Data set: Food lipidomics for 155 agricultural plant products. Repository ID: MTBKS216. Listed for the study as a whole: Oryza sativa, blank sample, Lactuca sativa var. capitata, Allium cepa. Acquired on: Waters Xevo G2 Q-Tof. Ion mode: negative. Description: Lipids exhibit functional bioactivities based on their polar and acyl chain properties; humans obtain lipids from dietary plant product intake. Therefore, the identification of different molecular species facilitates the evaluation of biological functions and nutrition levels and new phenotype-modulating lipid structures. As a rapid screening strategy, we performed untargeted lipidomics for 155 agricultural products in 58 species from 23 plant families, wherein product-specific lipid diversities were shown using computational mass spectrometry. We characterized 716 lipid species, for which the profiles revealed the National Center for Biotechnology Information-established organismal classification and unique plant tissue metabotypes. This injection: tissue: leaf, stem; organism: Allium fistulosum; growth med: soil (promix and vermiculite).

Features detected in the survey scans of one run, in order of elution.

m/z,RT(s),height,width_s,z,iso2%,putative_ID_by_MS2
221.8406,6,1.4e3,1,-,-,
221.8434,10,1.0e3,2,-,-,
176.8435,13,1.2e3,10,-,-,
280.8477,14,1.9e3,2,-,-,
146.9659,14,1.0e3,2,-,-,
380.8538,14,2.8e3,3,1,-,
278.8476,14,1.1e3,2,-,-,
382.8530,14,3.8e3,3,-,-,
354.8355,14,1.6e3,3,-,-,
356.8366,14,1.6e3,2,-,-,
517.1597,14,1.0e3,4,-,-,
355.1033,15,7.3e3,4,1,-,
341.1095,15,6.8e3,5,-,-,
101.0241,15,2.3e3,4,-,-,
120.9958,15,1.8e3,6,-,-,
609.1498,15,9.1e2,5,1,-,
179.0565,15,5.1e3,4,1,-,
325.0912,15,2.9e3,4,-,-,
161.0458,15,1.6e3,4,-,-,
113.0241,16,3.7e3,4,-,-,
329.1022,16,2.3e3,4,-,-,
431.1957,16,1.7e3,2,-,-,
158.9793,16,1.0e3,7,-,-,
143.0353,17,2.1e3,4,-,-,
142.9983,17,4.6e3,5,-,-,
431.1922,17,2.2e3,3,-,-,
415.1967,17,1.4e3,4,-,-,
136.9731,17,4.0e3,6,-,-,
312.1230,17,2.2e3,5,1,-,
161.0436,17,1.5e3,4,-,-,
447.0921,17,1.4e3,5,-,-,
245.0132,17,1.4e3,6,-,-,
219.0527,17,1.2e3,1,-,-,
193.0495,17,1.1e3,5,-,-,
249.0132,17,9.7e2,3,-,-,
173.0091,17,7.1e3,5,-,-,
112.9874,17,2.5e3,5,-,-,
382.8579,17,1.7e3,3,-,-,
247.0294,17,1.6e3,3,-,-,
382.8484,18,1.9e3,2,-,-,
129.0208,18,1.5e3,3,-,-,
263.0225,18,1.2e3,3,-,-,
367.1075,18,3.0e3,2,1,-,
174.0165,18,2.5e3,5,-,-,
175.0235,19,1.6e3,5,-,-,
100.9325,19,1.1e3,3,-,-,
249.0087,20,9.1e2,5,-,-,
249.0144,20,1.3e3,3,-,-,
210.9505,24,1.1e3,5,-,-,
336.8587,25,1.6e3,1,-,-,
102.9482,25,1.5e3,2,-,-,
190.9291,25,1.4e3,2,-,-,
146.9382,25,1.9e3,2,-,-,
206.9736,25,1.4e3,3,-,-,
161.0099,25,1.5e3,6,-,-,
132.8673,25,8.7e2,3,-,-,
178.9757,27,8.5e2,2,-,-,
360.9807,28,8.4e2,4,-,-,
176.8421,28,1.1e3,4,-,-,
429.0909,30,1.1e3,5,-,-,
219.8434,32,1.2e3,4,-,-,
178.8412,38,2.2e3,12,-,-,
293.1783,42,9.3e2,5,-,-,
219.8456,46,1.4e3,23,-,-,
197.8082,47,1.1e3,2,-,-,
797.3967,47,8.8e2,8,-,-,
210.9512,48,9.1e2,1,-,-,
219.8480,58,1.2e3,3,-,-,
221.8436,59,1.2e3,8,-,-,
176.8435,61,1.5e3,20,-,-,
180.8402,62,9.8e2,6,-,-,
109.0408,65,9.8e2,4,-,-,
176.8419,65,1.2e3,2,-,-,
221.8416,68,1.1e3,6,-,-,
180.8396,73,1.1e3,8,-,-,
311.1694,76,1.1e3,5,-,-,
109.0392,79,1.0e3,1,-,-,
1059.5387,80,2.0e3,6,-,-,
221.8439,80,9.2e2,7,-,-,
903.4492,80,1.1e3,4,1,46,
913.4817,81,4.0e3,6,-,-,
930.4742,81,9.7e2,5,1,-,
914.4853,82,2.1e3,5,1,-,
903.4585,83,9.2e2,2,-,-,
899.4657,84,1.8e3,4,1,-,
180.8408,86,1.3e3,6,-,-,
219.8453,87,1.5e3,16,-,-,
767.4233,88,1.9e3,4,1,-,
559.3138,89,1.4e3,5,-,-,
221.8434,90,9.1e2,6,-,-,
325.1848,91,2.3e3,4,1,-,
144.8781,92,1.0e3,2,-,-,
564.3313,95,1.6e3,6,-,-,
221.8435,95,9.6e2,9,-,-,
476.2791,97,6.6e3,5,1,4,
219.8465,99,1.5e3,26,-,-,
180.8399,99,8.9e2,9,-,-,
176.8435,100,1.5e3,9,-,-,
221.8416,104,1.2e3,9,-,-,
180.8391,105,1.0e3,2,-,-,
339.1995,106,1.5e3,5,-,-,
485.2827,107,1.0e4,4,1,6,
180.8409,110,1.1e3,2,-,-,
219.8436,111,1.2e3,3,-,-,
178.8421,114,2.5e3,113,-,-,
176.8448,115,1.4e3,4,-,-,
452.2798,115,2.5e3,4,1,-,
176.8435,119,1.3e3,14,-,-,
221.8439,121,1.1e3,13,-,-,
180.8394,122,1.2e3,19,-,-,
219.8459,125,1.4e3,9,-,-,
493.2913,129,2.4e3,4,1,-,
610.3728,130,1.2e4,5,1,9,
493.2969,130,2.6e3,4,1,-,
550.3571,130,1.7e3,4,-,-,
669.4452,132,1.1e3,3,-,-,
100.9336,133,9.4e2,4,-,-,
180.8430,135,9.1e2,3,-,-,
221.8428,138,8.7e2,15,-,-,
770.4630,139,1.1e3,3,1,-,
158.9768,140,9.1e2,4,-,-,
219.8460,142,1.5e3,17,-,-,
109.0399,142,1.1e3,4,-,-,
180.8401,143,1.1e3,14,-,-,
658.4143,144,1.1e3,4,-,-,
645.4163,144,3.3e3,3,-,-,
646.4197,145,1.7e3,3,1,-,
197.8083,146,1.1e3,1,-,-,
636.4252,147,1.9e3,4,-,-,
637.4335,148,8.5e2,3,-,-,
746.4610,150,3.2e3,3,1,-,
158.9757,151,1.0e3,4,-,-,
652.4193,151,1.3e3,4,1,-,
635.4056,154,2.0e3,3,-,-,
634.4113,155,3.4e3,5,1,-,
785.4803,157,1.3e3,4,-,-,
784.4781,158,2.6e3,3,-,-,
197.8088,159,9.6e2,9,-,-,
279.2357,160,1.3e3,1,1,-,
221.8425,160,9.7e2,9,-,-,
158.9747,164,9.7e2,8,-,-,
219.8484,165,8.7e2,3,-,-,
180.8399,165,1.1e3,16,-,-,
760.4798,167,8.0e3,3,1,-,C39H71NO11P-
109.0393,167,1.1e3,2,-,-,
100.9333,171,1.8e3,26,-,-,
219.8461,172,1.2e3,12,-,-,
158.9754,172,1.4e3,9,-,-,
255.2318,173,3.9e3,3,-,-,
355.1620,173,8.4e2,3,-,-,
835.5221,175,2.0e3,5,1,-,
852.5150,176,1.0e3,3,1,-,
851.5139,177,1.1e3,2,-,-,
219.8489,177,8.4e2,2,-,-,
833.5138,177,8.4e2,3,-,-,
180.8414,177,8.6e2,6,-,-,
221.8421,178,1.4e3,2,-,-,
197.8078,179,1.4e3,2,-,-,
219.8455,180,1.2e3,11,-,-,
176.8433,180,1.5e3,18,-,-,
221.8405,183,8.5e2,3,-,-,
197.8069,183,1.2e3,3,-,-,
669.4496,184,1.2e3,3,-,-,
810.5321,185,1.1e3,3,-,-,
109.0401,186,9.2e2,7,-,-,
835.5268,187,1.4e3,5,-,-,
593.4077,187,6.3e3,3,1,7,
788.5052,188,1.0e3,4,-,-,
619.4197,189,1.6e4,4,1,13,
609.3929,189,3.7e3,2,1,42,
837.4800,192,1.2e5,4,1,19,
355.3195,192,2.9e3,4,-,-,
176.8450,192,1.1e3,19,-,-,
935.4450,193,2.6e3,3,1,-,
787.4656,193,2.3e3,4,1,-,
938.4167,193,1.2e3,4,1,20,
853.4860,193,1.0e3,5,1,-,
786.5236,194,1.1e3,5,1,-,
503.3368,194,2.7e3,3,1,-,
713.4374,195,5.8e3,4,1,10,
834.5480,195,8.4e2,3,-,-,
763.4569,196,1.5e3,5,-,-,
607.4204,196,4.6e3,4,1,9,
813.4806,197,4.2e3,3,1,25,
665.4174,198,1.1e3,3,1,-,
109.0420,198,8.3e2,12,-,-,
736.4912,198,6.1e3,3,1,13,C41H72NO8P [M-H]-
765.4667,198,4.6e3,4,1,18,
765.4716,199,5.0e3,3,1,16,
158.9757,199,1.4e3,9,-,-,
715.4529,199,8.8e3,4,1,8,PG 32:3; C38H69O10P [M-H]-
739.4627,199,8.6e2,6,-,-,
283.2644,200,4.0e3,4,1,-,
801.4773,201,1.5e3,5,-,-,
839.4968,202,6.5e4,5,1,21,
937.4581,202,1.3e3,5,1,-,
967.5527,202,1.0e3,5,-,-,
979.5607,202,9.6e2,3,1,-,
621.4359,203,3.5e4,5,1,9,
789.4823,203,1.4e3,4,1,24,
855.5002,204,2.0e3,5,1,-,
611.4068,205,5.3e3,5,-,-,
613.4081,205,1.4e3,6,1,-,
180.8407,206,1.2e3,7,-,-,
814.4820,206,1.0e3,5,-,-,
738.5083,208,1.4e4,3,1,14,C41H74NO8P [M-H]-
705.4499,208,2.4e3,9,-,-,
836.4808,208,1.1e3,3,-,-,
768.4915,209,9.2e2,5,-,-,
815.4964,209,1.4e5,5,1,20,
1095.5500,209,2.8e3,5,-,-,
999.5656,209,2.3e3,3,-,-,
717.4700,209,1.4e3,8,-,-,
981.5762,211,2.2e5,6,1,22,
935.5715,211,2.0e4,8,1,-,
995.5933,211,6.7e3,6,1,23,
741.4694,213,9.1e4,8,1,-,
841.5125,213,2.0e4,7,1,-,
1485.9527,213,1.1e4,8,-,-,
831.5007,213,9.5e3,9,1,15,
840.4351,213,2.1e3,8,-,-,
1574.9856,213,1.1e3,11,-,-,
885.3462,213,8.8e2,11,-,-,
176.8433,215,1.3e3,26,-,-,
743.4863,217,1.1e5,9,1,13,C40H72O10P-
822.5286,217,1.6e4,7,1,-,PC 36:6; C44H76NO8P [M+HCOO]-
1488.9824,217,1.4e4,10,-,-,
843.4200,217,3.9e3,7,-,-,
844.4130,217,2.0e3,12,1,-,
735.4814,217,1.8e3,5,-,-,
1490.9906,217,1.5e3,11,-,-,
1452.9655,219,9.3e2,4,-,-,
817.5141,220,4.7e4,5,1,-,
707.4675,220,9.0e3,6,1,12,C40H68O8P-
769.5016,220,3.9e3,6,-,-,
1562.0016,220,1.8e3,4,-,-,
793.5101,220,9.9e2,4,-,-,
983.5952,222,4.2e4,4,1,-,
681.4491,222,5.7e3,8,-,-,
937.5858,222,3.5e3,10,-,-,
997.6116,222,1.2e3,8,-,-,
1000.5753,222,9.5e2,8,-,-,
836.5193,225,7.9e3,7,-,-,
1518.0104,225,3.4e3,10,-,-,
934.5063,225,2.1e3,11,-,-,
1550.0583,225,1.6e3,10,-,-,
158.9755,225,1.2e3,11,-,-,
682.4415,225,1.0e3,8,-,-,
872.5157,225,8.7e2,8,-,-,
819.5253,227,6.5e5,8,1,16,
758.5421,227,2.3e4,5,-,-,C41H76NO11-
773.5239,227,1.4e4,16,1,-,
809.4996,227,4.1e3,8,1,-,
1600.0746,227,1.7e3,11,-,-,
745.5008,229,6.9e4,8,1,-,PG 34:2; C40H75O10P [M-H]-
824.5432,229,1.6e4,8,1,13,PC 36:5; C44H78NO8P [M+HCOO]-
683.4643,229,9.9e3,10,1,-,*OCC(COP(=O)(O)OC)O* with * = 2 chains; 34:3 in total; C38H69O8P [M-H]-
793.5120,229,9.7e3,8,-,-,
1492.0053,229,8.3e3,10,-,-,
843.5300,229,7.3e3,14,1,-,
737.4930,229,4.2e3,6,-,-,
1457.9944,229,1.2e3,13,-,-,
959.5942,231,1.0e5,6,1,21,
709.4826,231,1.3e4,8,1,-,*OCC(COP(=O)(O)OC)O* with * = 2 chains; 36:4 in total; C40H71O8P [M-H]-
973.6067,231,3.0e3,12,-,-,
1455.9838,231,1.7e3,8,-,-,
1429.9728,231,1.6e3,10,-,-,
719.4878,233,1.2e4,8,1,-,PG 32:1; C38H73O10P [M-H]-
940.6077,233,1.5e3,5,-,-,
985.6093,235,2.5e4,5,1,21,
771.5195,235,1.2e3,14,-,-,
800.5445,236,3.9e4,7,1,11,PC 34:3; C42H78NO8P [M+HCOO]-
721.5030,236,2.5e4,7,1,-,PG 32:0; C38H75O10P [M-H]-
584.5059,236,4.9e3,7,1,-,
821.5419,238,8.2e4,8,1,-,
826.5597,238,5.7e4,10,1,14,
712.4915,238,2.6e4,9,1,-,PE 34:3; C39H72NO8P [M-H]-
383.3522,238,1.6e4,8,1,-,C24H47O3-
811.5084,238,2.3e3,6,-,-,
775.5335,238,1.7e3,8,-,-,
766.5389,238,1.5e3,10,1,-,
788.5437,238,1.1e3,15,-,-,
846.5523,238,1.1e3,9,-,-,
738.5076,240,4.3e4,6,1,12,PE 36:4; C41H74NO8P [M-H]-
685.4823,240,2.3e4,8,1,10,C38H70O8P-
700.4952,240,2.1e3,8,1,-,
1462.0294,240,2.0e3,6,-,-,
1516.0519,240,1.3e3,9,-,-,
1435.0013,240,8.4e2,9,-,-,
747.5149,242,8.4e3,8,1,11,PG 34:1; C40H77O10P [M-H]-
862.5580,242,1.1e3,8,-,-,
961.6094,245,3.1e4,7,1,-,
847.5586,245,4.1e3,7,-,-,
915.6045,245,3.7e3,7,-,-,
711.4972,245,3.6e3,8,-,-,
978.6053,245,1.7e3,7,-,-,
953.5716,245,9.5e2,5,-,-,
773.5362,247,3.1e3,5,-,-,
764.5222,247,1.8e3,4,-,-,
852.5757,247,1.1e3,5,-,-,
797.5434,248,2.9e4,5,1,14,
1561.1268,248,2.0e3,4,-,-,
787.5114,248,1.5e3,4,1,-,
802.5605,250,7.2e4,8,1,15,
742.5354,250,2.0e3,14,-,-,
714.5091,251,1.0e5,6,1,12,
823.5587,251,3.2e4,8,1,17,
1493.0682,251,7.1e3,9,1,46,
1430.0229,251,4.7e3,6,-,-,
747.5194,251,3.5e3,8,-,-,
840.5555,251,2.0e3,8,1,-,
987.6266,253,1.1e4,5,1,18,
941.6295,253,1.3e3,10,-,-,
815.5353,253,1.0e3,7,-,-,
612.5383,255,4.4e3,8,-,-,
613.5339,255,2.0e3,8,-,-,
658.5423,255,1.2e3,8,-,-,
828.5753,257,1.8e4,13,1,14,
740.5237,257,6.7e3,10,1,-,PE 36:3; C41H76NO8P [M-H]-
749.5355,258,1.1e4,8,1,13,PG 34:0; C40H79O10P [M-H]-
963.6237,258,2.3e3,4,1,-,
849.5730,258,1.7e3,8,-,-,
573.4510,258,1.1e3,8,-,-,
839.5458,258,1.0e3,4,-,-,
967.5102,258,9.3e2,8,-,-,
746.5699,259,9.7e3,5,1,-,
178.8423,259,2.8e3,9,-,-,
180.8403,259,1.1e3,22,-,-,
158.9742,259,9.3e2,10,-,-,
766.5391,261,9.5e3,6,1,13,
837.5687,261,9.9e2,7,1,-,
818.5557,261,9.5e2,12,1,38,
465.4299,262,2.9e3,12,-,-,
854.5869,262,2.3e3,8,-,-,
728.5154,262,1.6e3,11,-,-,
817.5685,262,1.5e3,8,-,-,
799.5584,263,1.3e4,6,1,19,
411.3840,263,6.6e3,6,1,-,
713.5106,263,2.1e3,8,-,-,
486.3973,264,9.0e3,6,-,-,
989.6374,264,5.5e3,7,-,-,
842.5830,264,9.2e2,17,-,-,
951.5138,268,3.2e5,7,1,45,
965.5315,268,9.2e3,6,-,-,
968.5117,268,4.5e3,8,1,27,
967.5343,268,3.6e3,7,-,-,
716.5234,268,2.7e3,8,1,18,
941.4890,268,2.2e3,6,-,-,
1003.4739,268,1.9e3,7,-,-,
943.4914,268,1.6e3,9,-,-,
1065.4927,269,4.9e3,9,1,62,
517.3898,269,4.6e3,6,1,-,
1423.9104,269,2.4e3,5,-,-,
748.5934,269,1.4e3,8,-,-,
1001.5362,269,9.6e2,8,-,-,
804.5774,270,7.7e3,12,1,15,
990.5403,270,2.3e3,13,-,-,
989.5406,270,1.8e3,8,-,-,
1020.5305,270,9.9e2,5,-,-,
1019.5140,270,9.4e2,9,-,-,
992.5317,270,8.7e2,9,-,-,
825.5773,273,1.9e4,6,1,19,
815.5459,273,3.1e3,6,1,55,
842.5719,273,2.9e3,7,-,-,
939.5461,273,9.6e2,8,-,-,
806.5758,274,8.4e2,5,-,-,
742.5418,276,1.5e4,7,1,19,
585.4890,276,3.6e3,4,1,-,
631.4955,276,1.1e3,4,1,-,
1528.1294,276,8.8e2,3,-,-,
732.5938,277,3.3e3,7,1,11,
509.4653,277,9.8e2,5,-,-,
830.5952,277,1.5e4,10,1,16,PC 36:2; C44H84NO8P [M+HCOO]-
770.5789,279,1.2e3,6,-,-,
768.5645,279,9.6e2,6,-,-,
581.5272,280,2.4e3,5,1,-,
820.5660,280,1.4e3,8,1,38,
367.3591,280,5.8e3,5,1,-,
601.4860,280,2.9e3,8,-,-,
762.6005,280,1.5e3,5,1,27,
602.4789,280,1.3e3,7,1,-,
765.6183,282,9.4e2,4,1,-,
951.5159,283,2.3e4,5,1,43,
874.5344,283,1.2e3,4,-,-,
990.5342,283,1.0e3,3,-,-,
843.5865,283,1.0e3,4,-,-,
872.5782,283,9.6e2,6,-,-,
1065.4938,283,9.4e2,6,-,-,
774.6036,284,1.7e4,6,1,9,
493.4624,286,1.8e3,4,-,-,
885.5572,286,1.3e3,7,1,-,
814.6423,288,2.4e3,4,1,-,
860.6499,288,7.0e3,4,1,17,
828.5902,288,2.9e3,5,-,-,
768.5517,288,1.1e3,6,-,-,
850.6210,288,4.3e3,4,1,52,
974.6252,288,1.2e3,4,1,-,
817.5638,289,1.8e3,6,1,-,
912.6052,289,1.3e3,5,-,-,
827.5910,289,4.3e3,5,-,-,
